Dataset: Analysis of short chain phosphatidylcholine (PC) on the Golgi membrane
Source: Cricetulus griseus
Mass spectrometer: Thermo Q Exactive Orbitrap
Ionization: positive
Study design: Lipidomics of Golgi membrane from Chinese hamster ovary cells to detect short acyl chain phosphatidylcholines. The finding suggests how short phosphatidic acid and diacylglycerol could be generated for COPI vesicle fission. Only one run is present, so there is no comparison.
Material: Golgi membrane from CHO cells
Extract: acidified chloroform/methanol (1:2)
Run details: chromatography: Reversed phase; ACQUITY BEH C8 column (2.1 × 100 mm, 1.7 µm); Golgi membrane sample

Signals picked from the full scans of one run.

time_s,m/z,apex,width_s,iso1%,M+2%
1233,841.6693,3.6e6,6,61,-
1233,972.7991,1.2e6,10,45,-
1233,205.1824,1.0e6,7,-,-
1233,673.6864,1.0e6,19,-,-
1233,645.6893,7.2e5,21,-,-
1233,205.4331,6.1e5,6,-,-
1233,476.3062,6.0e5,7,-,-
1235,908.7679,1.9e6,7,47,-
1235,726.6987,9.1e5,7,-,-
1235,467.4095,7.0e5,9,-,-
1236,867.6832,1.8e6,7,59,-
1236,453.4301,1.4e6,7,-,-
1236,537.4880,1.2e6,7,-,-
1236,829.7283,8.8e5,6,-,-
1236,826.7283,7.4e5,11,-,-
1236,682.7433,7.2e5,7,-,-
1236,211.6862,6.4e5,6,-,-
1236,776.7144,4.9e5,10,-,-
1236,659.7054,4.8e5,41,-,-
1236,759.7938,4.6e5,7,-,-
1237,481.4614,3.2e6,9,-,-
1237,601.5188,3.0e6,9,-,-
1237,507.4770,2.6e6,7,-,-
1237,573.4878,2.1e6,9,52,-
1237,813.6939,2.1e6,6,-,-
1237,752.7125,2.1e6,9,61,-
1237,509.4562,1.4e6,7,-,-
1237,901.7259,1.1e6,13,64,-
1237,882.8095,8.6e5,6,-,-
1237,704.7311,7.4e5,7,-,-
1237,855.7422,7.2e5,6,-,-
1237,564.3588,6.4e5,23,-,-
1237,718.7456,4.8e5,10,-,-
1239,884.7692,4.8e6,9,66,-
1239,877.7247,4.3e6,7,46,-
1239,839.7098,3.2e6,6,-,-
1239,535.4720,2.7e6,7,46,-
1239,563.5034,2.7e6,6,-,-
1239,778.7285,2.5e6,7,51,-
1239,687.7010,1.9e6,10,56,-
